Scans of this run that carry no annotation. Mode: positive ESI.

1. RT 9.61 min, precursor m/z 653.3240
mz                  relative abundance
226.9537            252
407.2214            430
421.2373            274
422.2438            347
452.2222            247
465.2269            753
466.2360            268
503.2432            616
504.2497            230
521.2914            379
537.2504            258
549.2864            999
550.2884            350
565.2784            315
566.2877            928
567.2905            407
575.2640            637
576.2740            406
593.2741            346
594.2798            238
635.2857            576
636.2898            321

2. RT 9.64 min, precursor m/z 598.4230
mz                  relative abundance
142.9333            175
199.1233            246
220.0937            207
226.9511            489
254.1432            211
311.2595            189
360.1340            228
362.9241            289
422.7500            182
424.9340            178
466.8966            207
475.1946            186
486.3511            178
494.2419            193
529.3798            307
531.2689            211
578.2446            211
595.3768            999
595.9120            232
596.3836            546
596.4399            303
596.9171            289

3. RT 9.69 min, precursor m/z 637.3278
mz                  relative abundance
460.2195            127
473.2293            136
474.2284            77
477.2256            97
486.2074            100
487.2109            89
503.2417            97
513.2201            115
515.2380            73
531.2294            105
532.2550            78
545.2525            88
549.2805            148
559.2667            999
560.2716            481
561.2681            149
578.2854            88
587.2664            304
588.2687            168
605.2698            76
619.2902            443
620.2914            199

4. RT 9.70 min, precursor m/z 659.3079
mz                  relative abundance
149.0602            162
415.2573            176
440.1784            162
443.1482            162
448.2956            169
525.2162            162
537.2183            264
538.2340            193
561.2916            247
589.2667            261
599.2620            999
600.2678            599
609.2432            186
610.2465            173
613.2430            213
615.3105            217
627.2435            525
628.2611            311
641.2675            372
642.2830            359
657.3658            369
657.4753            203

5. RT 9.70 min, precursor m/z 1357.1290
mz                  relative abundance
122.1059            112
158.9662            100
163.1617            89
220.1761            89
325.2817            96
362.9172            98
410.3545            93
427.3534            143
449.3365            143
449.3882            89
450.3379            189
467.3463            999
468.3526            228
490.8665            96
637.2936            93
659.2828            139
685.4557            89
724.4620            91
909.5201            91
911.7039            426
912.7202            301
1113.6980           91

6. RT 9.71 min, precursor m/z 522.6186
mz                  relative abundance
166.0983            206
186.0891            196
217.1943            216
252.9605            232
268.2985            227
270.3142            999
271.3151            690
282.3094            190
287.0578            201
312.2373            252
366.1523            216
400.9756            196
480.5015            185
500.2234            216
503.2996            211
509.3764            190
519.5219            257
520.4010            190
520.5764            654

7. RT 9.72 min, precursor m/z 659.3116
mz                  relative abundance
226.9505            216
498.2000            170
499.1988            175
500.2000            197
521.1837            175
537.2181            323
559.2767            186
571.2315            170
581.2313            181
583.2593            263
599.2572            539
600.2623            632
601.2614            227
609.2427            189
615.2889            260
616.2978            172
627.2570            999
628.2620            588
641.2721            233
642.2743            263
643.2925            181
657.3744            252

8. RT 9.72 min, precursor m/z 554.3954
mz                  relative abundance
133.0905            407
218.0370            368
219.1140            456
229.2363            417
236.9023            417
272.1920            465
329.1120            475
335.2314            446
339.1639            485
385.2000            378
421.2363            417
429.2766            359
490.4252            407
505.3422            417
530.3597            388
551.3486            999
551.6458            388
551.8958            339
552.2477            436
552.3201            388
552.3588            465
552.8325            388

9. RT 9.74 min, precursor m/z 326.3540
mz                  relative abundance
159.8910            320
171.1043            288
172.1681            344
189.0441            360
256.2633            999
257.2628            488
283.1765            296
285.2770            352
287.3144            312
323.7006            496

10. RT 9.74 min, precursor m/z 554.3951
mz                  relative abundance
121.0985            599
140.0564            732
166.0908            666
169.1029            586
177.1632            639
242.1575            666
258.0286            679
301.2230            652
330.2398            746
367.1473            599
426.3049            613
441.3024            626
457.3250            572
507.1474            652
513.3381            826
543.3801            999
551.6077            626
551.6384            572
551.8289            732
552.3633            852
552.3976            985
552.6178            572

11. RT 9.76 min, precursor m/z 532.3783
mz                  relative abundance
106.9467            319
123.0471            442
135.1145            340
151.1087            326
175.1295            536
217.7997            355
236.0547            369
247.1327            435
253.0468            355
293.1606            369
297.3088            326
437.2653            369
494.3706            427
497.3045            377
514.3516            355
515.3614            485
529.3857            999
529.8020            746
529.8772            326
530.3140            471
530.3864            818
530.5281            927

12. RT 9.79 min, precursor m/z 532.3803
mz                  relative abundance
165.1412            369
189.0312            342
214.9810            369
226.9470            378
232.1365            495
236.0496            414
276.1514            513
294.9349            378
351.1905            540
361.7912            450
372.2154            369
396.2212            342
466.8936            369
481.3375            414
521.3903            414
527.2867            369
529.5789            432
529.8245            486
529.8996            351
530.2754            360
530.3950            342
530.5239            999

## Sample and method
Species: Cyanobacteria
Acquired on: maXis
Preparation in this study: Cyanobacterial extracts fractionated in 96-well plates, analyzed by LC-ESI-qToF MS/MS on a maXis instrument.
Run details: method: LC-ESI-qToF MS/MS, maXis
Dataset: Cyanobacteria
